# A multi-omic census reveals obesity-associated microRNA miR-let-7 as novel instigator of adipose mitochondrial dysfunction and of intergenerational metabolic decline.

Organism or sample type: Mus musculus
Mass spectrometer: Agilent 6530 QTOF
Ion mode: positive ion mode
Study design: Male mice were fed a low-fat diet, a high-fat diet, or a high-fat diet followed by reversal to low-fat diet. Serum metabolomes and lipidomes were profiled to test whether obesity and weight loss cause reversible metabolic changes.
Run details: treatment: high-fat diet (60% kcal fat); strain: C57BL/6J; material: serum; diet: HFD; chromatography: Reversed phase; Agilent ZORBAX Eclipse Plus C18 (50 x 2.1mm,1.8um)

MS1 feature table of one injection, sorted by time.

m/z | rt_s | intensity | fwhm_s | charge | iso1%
371.293 | 456 | 1.0e3 | 2 | - | -
426.315 | 456 | 8.9e2 | 8 | - | -
997.702 | 456 | 7.8e2 | 5 | - | -
331.208 | 456 | 7.5e2 | 8 | - | -
811.568 | 456 | 8.0e2 | 3 | - | -
455.312 | 456 | 7.9e2 | 3 | - | -
861.611 | 457 | 8.8e2 | 17 | - | -
352.338 | 457 | 8.7e2 | 23 | - | -
182.191 | 457 | 1.1e3 | 25 | - | -
257.304 | 457 | 8.4e2 | 6 | - | -
722.505 | 458 | 1.8e3 | 13 | - | -
276.167 | 458 | 1.1e3 | 4 | - | -
417.304 | 458 | 1.3e3 | 4 | - | -
65.019 | 458 | 7.5e2 | 13 | - | -
261.130 | 458 | 1.3e3 | 4 | - | -
844.517 | 458 | 1.2e3 | 4 | 1 | 47
480.242 | 458 | 9.5e2 | 2 | - | -
341.357 | 459 | 7.9e2 | 6 | - | -
590.424 | 459 | 1.3e3 | 3 | 1 | 37
293.175 | 460 | 4.2e3 | 36 | - | -
340.358 | 460 | 1.9e3 | 35 | - | -
406.205 | 460 | 1.5e3 | 7 | - | -
800.498 | 460 | 1.0e3 | 3 | - | -
339.273 | 460 | 9.8e2 | 8 | - | -
385.292 | 460 | 7.3e2 | 11 | - | -
362.928 | 460 | 7.7e2 | 4 | - | -
756.474 | 460 | 7.1e2 | 3 | 1 | 55
145.110 | 460 | 8.2e2 | 3 | - | -
683.433 | 460 | 7.1e2 | 2 | - | -
360.341 | 461 | 7.3e2 | 3 | - | -
399.214 | 461 | 1.3e3 | 5 | - | -
276.167 | 461 | 1.1e3 | 3 | - | -
150.024 | 461 | 9.2e2 | 3 | - | -
128.150 | 461 | 8.7e2 | 25 | - | -
158.154 | 461 | 8.3e2 | 13 | - | -
422.321 | 462 | 1.4e3 | 4 | - | -
430.912 | 462 | 7.9e2 | 6 | - | -
339.269 | 462 | 7.6e2 | 4 | - | -
158.964 | 462 | 1.4e3 | 35 | - | -
136.051 | 462 | 7.5e2 | 6 | - | -
261.133 | 462 | 1.1e3 | 29 | - | -
959.961 | 462 | 8.9e2 | 13 | - | -
298.345 | 462 | 7.1e2 | 10 | - | -
406.203 | 463 | 1.7e3 | 16 | - | -
217.102 | 463 | 1.5e3 | 3 | - | -
273.166 | 463 | 7.4e2 | 7 | - | -
195.121 | 464 | 7.2e2 | 3 | - | -
915.413 | 464 | 3.0e3 | 3 | 1 | 72
216.924 | 464 | 8.1e2 | 8 | - | -
263.078 | 464 | 7.9e2 | 15 | - | -
121.139 | 464 | 2.1e3 | 9 | - | -
455.304 | 464 | 9.9e2 | 7 | - | -
229.271 | 464 | 8.4e2 | 6 | - | -
284.329 | 464 | 7.8e2 | 4 | - | -
426.310 | 465 | 7.0e2 | 5 | - | -
217.105 | 465 | 1.6e3 | 18 | - | -
766.532 | 465 | 1.2e3 | 23 | 1 | 47
362.925 | 465 | 8.7e2 | 20 | - | -
441.521 | 465 | 7.2e2 | 3 | - | -
294.941 | 466 | 8.2e2 | 14 | - | -
226.952 | 466 | 2.6e3 | 37 | - | -
257.301 | 466 | 9.1e2 | 6 | - | -
407.205 | 466 | 7.3e2 | 9 | - | -
405.293 | 467 | 7.6e2 | 9 | - | -
128.153 | 467 | 7.9e2 | 4 | - | -
501.163 | 467 | 7.7e2 | 9 | - | -
273.167 | 467 | 7.5e2 | 12 | - | -
65.019 | 467 | 7.3e2 | 17 | - | -
340.358 | 468 | 1.9e3 | 3 | - | -
430.916 | 468 | 1.3e3 | 19 | - | -
251.049 | 468 | 3.1e3 | 2 | - | -
363.174 | 468 | 8.5e2 | 2 | - | -
304.297 | 468 | 7.6e2 | 10 | - | -
600.466 | 469 | 1.1e3 | 5 | - | -
362.930 | 469 | 8.8e2 | 2 | - | -
422.325 | 469 | 1.8e3 | 23 | - | -
894.481 | 469 | 8.0e2 | 7 | - | -
441.526 | 469 | 7.8e2 | 2 | - | -
263.076 | 469 | 7.0e2 | 2 | - | -
263.082 | 470 | 7.9e2 | 4 | - | -
443.306 | 470 | 1.9e3 | 29 | - | -
458.279 | 470 | 1.2e3 | 6 | - | -
473.337 | 470 | 1.0e3 | 2 | - | -
386.299 | 470 | 7.0e2 | 2 | - | -
107.966 | 470 | 9.6e2 | 20 | - | -
294.181 | 470 | 9.2e2 | 11 | - | -
424.362 | 471 | 2.3e3 | 3 | - | -
341.268 | 471 | 1.8e3 | 6 | 1 | 22
429.317 | 471 | 2.0e3 | 6 | - | -
145.111 | 471 | 7.4e2 | 7 | - | -
498.903 | 471 | 7.4e2 | 7 | - | -
385.292 | 471 | 2.9e3 | 4 | - | -
362.925 | 471 | 8.2e2 | 8 | - | -
455.297 | 471 | 7.3e2 | 3 | - | -
216.923 | 471 | 7.1e2 | 9 | - | -
145.080 | 471 | 1.3e3 | 6 | - | -
424.365 | 472 | 2.3e3 | 6 | - | -
732.542 | 472 | 1.1e3 | 3 | - | -
363.312 | 472 | 1.0e3 | 4 | - | -
122.093 | 472 | 1.9e3 | 30 | - | -
381.343 | 472 | 7.1e2 | 4 | - | -
121.140 | 473 | 2.2e3 | 24 | - | -
178.124 | 473 | 8.2e2 | 9 | - | -
147.985 | 473 | 7.0e2 | 6 | - | -
943.991 | 473 | 3.1e3 | 43 | 1 | 21
380.337 | 473 | 2.8e3 | 5 | 1 | 26
959.964 | 473 | 9.4e2 | 11 | - | -
263.075 | 473 | 8.1e2 | 8 | - | -
386.294 | 473 | 7.9e2 | 5 | - | -
688.520 | 473 | 1.4e3 | 3 | 1 | 59
413.243 | 473 | 1.1e3 | 2 | - | -
663.457 | 474 | 7.5e2 | 12 | - | -
391.272 | 474 | 1.1e3 | 2 | - | -
304.302 | 474 | 8.2e2 | 7 | - | -
644.496 | 474 | 2.5e3 | 3 | 1 | 35
273.226 | 474 | 1.8e3 | 3 | - | -
342.372 | 474 | 1.5e3 | 18 | - | -
239.152 | 474 | 8.6e2 | 7 | - | -
229.270 | 474 | 7.8e2 | 4 | - | -
501.170 | 474 | 7.6e2 | 2 | - | -
426.318 | 474 | 7.3e2 | 2 | - | -
103.131 | 475 | 1.1e3 | 29 | - | -
261.133 | 475 | 1.1e3 | 7 | - | -
124.087 | 475 | 8.2e2 | 12 | - | -
600.468 | 475 | 2.5e3 | 3 | 1 | 49
605.426 | 475 | 8.7e2 | 4 | - | -
145.112 | 475 | 7.8e2 | 2 | - | -
399.302 | 476 | 8.2e2 | 2 | - | -
605.417 | 476 | 8.0e2 | 5 | - | -
556.442 | 476 | 3.0e3 | 3 | 1 | 45
561.396 | 476 | 1.1e3 | 3 | 1 | 53
834.454 | 476 | 9.1e2 | 8 | 1 | 59
64.081 | 476 | 8.6e2 | 5 | - | -
394.347 | 477 | 8.2e2 | 5 | - | -
457.274 | 477 | 4.3e3 | 31 | - | -
228.269 | 477 | 4.0e3 | 55 | 1 | 20
340.359 | 477 | 1.7e3 | 8 | - | -
517.370 | 477 | 1.3e3 | 2 | - | -
261.128 | 477 | 1.1e3 | 3 | - | -
257.304 | 477 | 9.6e2 | 2 | - | -
512.415 | 477 | 3.9e3 | 3 | 1 | 39
327.382 | 477 | 3.5e3 | 44 | 1 | 16
427.249 | 477 | 2.3e3 | 4 | 1 | 40
790.430 | 478 | 7.3e2 | 9 | 1 | 57
473.342 | 478 | 2.1e3 | 3 | - | -
297.240 | 478 | 1.1e3 | 3 | - | -
429.317 | 479 | 4.4e3 | 2 | 1 | 30
337.313 | 479 | 3.2e3 | 3 | 1 | 18
357.242 | 479 | 3.0e3 | 3 | 1 | 22
401.266 | 479 | 2.4e3 | 2 | - | -
445.290 | 479 | 1.2e3 | 3 | - | -
722.506 | 479 | 1.1e3 | 18 | - | -
501.159 | 479 | 8.7e2 | 4 | - | -
489.314 | 479 | 8.6e2 | 2 | - | -
239.150 | 479 | 8.5e2 | 5 | - | -
678.473 | 479 | 8.2e2 | 3 | - | -
364.321 | 479 | 1.1e3 | 3 | - | -
407.336 | 479 | 1.0e3 | 2 | - | -
482.400 | 479 | 9.2e2 | 7 | - | -
435.336 | 479 | 7.9e2 | 7 | - | -
57.070 | 479 | 1.5e3 | 8 | - | -
143.958 | 479 | 1.0e3 | 3 | - | -
186.979 | 479 | 7.7e2 | 3 | - | -
634.450 | 480 | 8.5e2 | 12 | - | -
332.210 | 480 | 6.9e2 | 3 | - | -
103.958 | 480 | 1.0e3 | 4 | - | -
663.452 | 480 | 8.6e2 | 8 | - | -
85.102 | 481 | 3.9e3 | 17 | - | -
447.346 | 481 | 2.5e3 | 22 | 1 | 39
114.068 | 481 | 1.5e3 | 11 | - | -
130.159 | 481 | 1.5e3 | 2 | - | -
391.283 | 481 | 1.8e3 | 12 | - | -
195.122 | 481 | 1.1e3 | 7 | - | -
438.376 | 481 | 9.4e2 | 7 | - | -
448.345 | 481 | 8.8e2 | 6 | - | -
167.035 | 481 | 7.7e2 | 7 | - | -
158.154 | 481 | 2.0e3 | 3 | - | -
350.325 | 481 | 1.3e3 | 9 | 1 | 30
186.981 | 481 | 1.1e3 | 3 | - | -
405.294 | 482 | 1.4e3 | 6 | - | -
394.352 | 482 | 1.1e3 | 11 | - | -
263.077 | 482 | 8.8e2 | 8 | - | -
101.080 | 482 | 2.9e3 | 7 | - | -
810.554 | 482 | 7.9e2 | 3 | - | -
678.476 | 482 | 9.2e2 | 8 | - | -
894.484 | 482 | 7.2e2 | 11 | - | -
429.308 | 483 | 1.2e3 | 3 | - | -
271.154 | 484 | 8.9e2 | 5 | - | -
273.169 | 484 | 8.2e2 | 7 | - | -
441.523 | 485 | 8.6e2 | 2 | - | -
509.290 | 485 | 7.1e2 | 3 | - | -
261.135 | 486 | 9.7e2 | 5 | - | -
394.346 | 486 | 7.1e2 | 3 | - | -
556.861 | 487 | 6.9e2 | 5 | - | -
429.312 | 487 | 9.4e2 | 2 | - | -
405.299 | 487 | 7.0e2 | 5 | - | -
861.615 | 487 | 1.3e3 | 8 | 1 | 27
900.442 | 487 | 8.6e2 | 5 | - | -
331.211 | 487 | 7.0e2 | 4 | - | -
216.923 | 488 | 1.0e3 | 7 | - | -
983.722 | 488 | 9.3e2 | 6 | - | -
485.191 | 489 | 1.6e3 | 10 | - | -
906.830 | 489 | 1.2e3 | 4 | - | -
480.238 | 489 | 7.2e2 | 3 | - | -
455.310 | 489 | 1.5e3 | 7 | - | -
1042.795 | 489 | 8.6e2 | 4 | - | -
121.169 | 489 | 7.5e2 | 2 | - | -
838.837 | 489 | 1.3e3 | 6 | - | -
362.924 | 490 | 3.0e3 | 4 | - | -
498.897 | 490 | 2.3e3 | 3 | - | -
294.939 | 490 | 1.9e3 | 7 | - | -
770.848 | 490 | 1.5e3 | 4 | - | -
64.103 | 490 | 1.1e3 | 5 | - | -
997.689 | 490 | 9.3e2 | 9 | 1 | 65
430.909 | 490 | 3.3e3 | 2 | - | -
485.185 | 490 | 1.7e3 | 5 | - | -
427.249 | 490 | 1.5e3 | 5 | - | -
702.856 | 490 | 1.4e3 | 2 | - | -
983.706 | 490 | 1.2e3 | 2 | 1 | 62
899.437 | 490 | 2.4e3 | 6 | 1 | 52
566.887 | 490 | 2.1e3 | 5 | - | -
509.281 | 490 | 1.3e3 | 6 | - | -
216.922 | 490 | 1.2e3 | 2 | - | -
433.326 | 491 | 2.8e3 | 3 | 1 | 22
855.815 | 491 | 7.2e2 | 2 | - | -
455.304 | 491 | 1.7e3 | 7 | 1 | 30
135.001 | 491 | 1.1e3 | 3 | - | -
515.885 | 491 | 8.2e2 | 3 | - | -
243.940 | 491 | 4.3e3 | 2 | - | -
331.090 | 491 | 1.4e3 | 1 | - | -
311.930 | 491 | 1.4e3 | 2 | - | -
379.915 | 491 | 1.3e3 | 1 | - | -
443.306 | 492 | 3.0e3 | 3 | - | -
328.915 | 492 | 1.3e3 | 2 | - | -
413.892 | 492 | 1.5e3 | 2 | - | -
260.931 | 492 | 3.5e3 | 2 | - | -
175.953 | 492 | 2.9e3 | 3 | - | -
277.921 | 492 | 2.6e3 | 2 | - | -
362.898 | 492 | 2.5e3 | 1 | - | -
345.906 | 492 | 2.3e3 | 2 | - | -
181.947 | 492 | 2.2e3 | 2 | - | -
498.873 | 492 | 1.1e3 | 1 | - | -
266.925 | 492 | 1.0e3 | 1 | - | -
619.427 | 492 | 8.9e2 | 5 | - | -
227.124 | 493 | 2.7e3 | 9 | - | -
173.077 | 493 | 1.4e3 | 3 | - | -
420.856 | 493 | 7.5e2 | 2 | - | -
162.907 | 493 | 2.8e3 | 2 | - | -
575.409 | 493 | 1.6e3 | 3 | - | -
64.977 | 493 | 9.7e2 | 1 | - | -
318.887 | 493 | 9.6e2 | 1 | - | -
576.395 | 493 | 9.0e2 | 4 | - | -
259.941 | 493 | 8.1e2 | 2 | - | -
105.041 | 493 | 7.2e2 | 6 | - | -
233.912 | 493 | 7.1e2 | 3 | - | -
261.129 | 493 | 2.8e3 | 5 | - | -
165.924 | 493 | 2.0e3 | 2 | - | -
531.381 | 493 | 1.7e3 | 3 | - | -
487.354 | 493 | 1.4e3 | 4 | - | -
575.404 | 493 | 1.4e3 | 4 | - | -
532.377 | 493 | 7.0e2 | 4 | - | -
399.304 | 494 | 3.2e3 | 3 | 1 | 23
82.944 | 494 | 3.1e3 | 1 | - | -
355.278 | 494 | 2.3e3 | 3 | 1 | 24
427.243 | 494 | 1.4e3 | 4 | - | -
901.419 | 494 | 1.7e3 | 2 | - | -
284.910 | 494 | 9.8e2 | 2 | - | -
379.110 | 494 | 3.2e3 | 2 | - | -
218.916 | 494 | 2.3e3 | 1 | - | -
352.894 | 494 | 1.7e3 | 2 | - | -
135.001 | 494 | 1.7e3 | 2 | - | -
118.121 | 494 | 1.1e3 | 2 | - | -
984.702 | 494 | 8.4e2 | 2 | - | -
136.047 | 494 | 7.5e2 | 2 | - | -
104.107 | 495 | 2.5e3 | 4 | - | -
411.115 | 495 | 2.4e3 | 3 | - | -
447.099 | 495 | 2.3e3 | 2 | - | -
488.868 | 495 | 2.0e3 | 1 | - | -
420.881 | 495 | 1.7e3 | 3 | - | -
194.117 | 495 | 1.7e3 | 5 | - | -
515.083 | 495 | 1.6e3 | 2 | - | -
556.855 | 495 | 1.5e3 | 2 | - | -
760.817 | 495 | 1.4e3 | 2 | - | -
828.803 | 495 | 1.3e3 | 2 | - | -
964.782 | 495 | 1.2e3 | 2 | - | -
896.787 | 495 | 9.5e2 | 2 | - | -
270.977 | 495 | 7.6e2 | 2 | - | -
1032.761 | 495 | 7.1e2 | 2 | - | -
479.101 | 495 | 1.6e3 | 2 | - | -
692.827 | 495 | 1.4e3 | 1 | - | -
683.066 | 495 | 7.3e2 | 1 | - | -
615.073 | 495 | 7.0e2 | 2 | - | -
227.070 | 495 | 2.0e3 | 4 | - | -
635.874 | 495 | 1.0e3 | 3 | 1 | 51
983.712 | 495 | 9.9e2 | 6 | - | -
228.955 | 495 | 7.3e2 | 5 | - | -
227.955 | 496 | 1.8e3 | 4 | - | -
940.814 | 496 | 9.0e2 | 3 | - | -
227.119 | 496 | 1.7e3 | 3 | - | -
703.867 | 496 | 1.2e3 | 3 | - | -
567.894 | 496 | 1.2e3 | 3 | 1 | 46
771.856 | 496 | 1.0e3 | 3 | 1 | 46
514.874 | 496 | 1.2e3 | 5 | - | -
635.880 | 496 | 9.2e2 | 4 | 1 | 56
609.281 | 496 | 9.2e2 | 2 | - | -
1043.807 | 496 | 8.6e2 | 1 | 1 | 49
355.154 | 497 | 1.6e3 | 2 | - | -
582.862 | 497 | 1.1e3 | 8 | - | -
650.848 | 497 | 1.1e3 | 7 | - | -
629.096 | 497 | 2.4e3 | 3 | 1 | 24
514.878 | 497 | 1.3e3 | 7 | - | -
901.046 | 497 | 1.1e3 | 3 | - | -
833.061 | 497 | 1.1e3 | 4 | 1 | 47
561.110 | 497 | 3.4e3 | 4 | 1 | 24
697.083 | 497 | 2.0e3 | 3 | 1 | 30
765.074 | 497 | 1.5e3 | 3 | 1 | 30
969.031 | 497 | 1.1e3 | 3 | - | -
650.856 | 497 | 1.1e3 | 3 | - | -
786.817 | 497 | 1.0e3 | 3 | - | -
1037.023 | 497 | 8.2e2 | 3 | - | -
441.109 | 497 | 7.3e2 | 4 | - | -
242.926 | 498 | 3.1e3 | 8 | - | -
691.303 | 498 | 9.3e2 | 3 | - | -
922.796 | 498 | 1.1e3 | 5 | 1 | 41
293.174 | 498 | 7.6e2 | 2 | - | -
399.182 | 498 | 2.0e3 | 2 | - | -
373.120 | 498 | 7.4e2 | 3 | - | -
446.890 | 499 | 1.7e3 | 8 | - | -
786.826 | 499 | 9.0e2 | 7 | - | -
399.307 | 499 | 8.0e2 | 5 | - | -
339.161 | 499 | 1.1e3 | 2 | - | -
310.915 | 499 | 9.3e2 | 7 | - | -
718.838 | 499 | 8.8e2 | 9 | - | -
394.351 | 499 | 8.0e2 | 6 | - | -
990.780 | 499 | 7.5e2 | 7 | - | -
378.899 | 499 | 1.3e3 | 7 | - | -
458.273 | 499 | 1.3e3 | 4 | - | -
106.952 | 499 | 8.5e2 | 7 | - | -
273.168 | 500 | 1.7e3 | 4 | - | -
643.110 | 500 | 1.4e3 | 3 | - | -
336.311 | 500 | 1.2e3 | 2 | - | -
121.170 | 500 | 9.0e2 | 2 | - | -
147.983 | 500 | 8.9e2 | 2 | - | -
416.273 | 500 | 7.5e2 | 3 | - | -
711.104 | 500 | 7.2e2 | 4 | - | -
439.152 | 500 | 3.4e3 | 2 | 1 | 20
507.141 | 500 | 2.4e3 | 3 | 1 | 32
149.128 | 500 | 1.5e3 | 6 | - | -
443.206 | 500 | 1.4e3 | 1 | - | -
178.122 | 500 | 1.1e3 | 3 | - | -
609.280 | 500 | 7.1e2 | 3 | - | -
130.159 | 500 | 4.0e3 | 4 | 1 | 16
182.190 | 500 | 2.9e3 | 2 | - | -
507.134 | 500 | 2.3e3 | 4 | 1 | 32
575.125 | 500 | 1.5e3 | 3 | 1 | 24
460.295 | 500 | 1.3e3 | 1 | - | -
779.089 | 500 | 9.0e2 | 2 | - | -
434.199 | 501 | 1.8e3 | 2 | - | -
331.210 | 501 | 1.4e3 | 4 | - | -
465.248 | 501 | 1.1e3 | 2 | - | -
272.264 | 501 | 1.0e3 | 2 | - | -
380.336 | 501 | 9.6e2 | 2 | - | -
227.074 | 501 | 9.4e2 | 2 | - | -
356.353 | 501 | 8.3e2 | 4 | - | -
304.301 | 501 | 2.7e3 | 2 | 1 | 33
274.274 | 501 | 2.3e3 | 2 | - | -
298.347 | 501 | 1.9e3 | 2 | - | -
341.359 | 501 | 1.7e3 | 2 | - | -
200.237 | 501 | 1.6e3 | 1 | - | -
459.276 | 501 | 8.6e2 | 5 | - | -
194.130 | 501 | 8.1e2 | 2 | - | -
230.248 | 501 | 2.1e3 | 2 | - | -
332.331 | 501 | 1.8e3 | 2 | - | -
402.361 | 501 | 9.6e2 | 3 | - | -
983.707 | 502 | 8.6e2 | 3 | - | -
999.693 | 502 | 7.4e2 | 11 | - | -
114.067 | 502 | 1.7e3 | 8 | - | -
118.087 | 503 | 2.0e3 | 4 | - | -
443.305 | 503 | 1.5e3 | 5 | - | -
121.140 | 503 | 2.1e3 | 6 | - | -
422.322 | 503 | 1.3e3 | 5 | - | -
140.069 | 503 | 8.9e2 | 5 | - | -
983.716 | 503 | 8.0e2 | 16 | - | -
458.282 | 504 | 1.6e3 | 11 | - | -
899.440 | 504 | 1.5e3 | 20 | - | -
294.176 | 504 | 8.9e2 | 4 | - | -
328.383 | 504 | 7.2e2 | 3 | - | -
135.003 | 504 | 8.1e2 | 16 | - | -
85.102 | 505 | 2.4e3 | 72 | - | -
915.416 | 505 | 7.9e2 | 23 | 1 | 46
645.464 | 505 | 8.2e2 | 3 | - | -
388.392 | 505 | 2.0e3 | 2 | 1 | 33
276.165 | 505 | 1.3e3 | 2 | - | -
335.221 | 505 | 1.1e3 | 5 | - | -
71.086 | 506 | 3.7e3 | 53 | - | -
394.355 | 506 | 7.6e2 | 2 | - | -
471.264 | 506 | 8.3e2 | 4 | - | -
391.285 | 506 | 1.5e3 | 21 | - | -
150.028 | 506 | 1.2e3 | 6 | - | -
355.279 | 506 | 8.0e2 | 5 | - | -
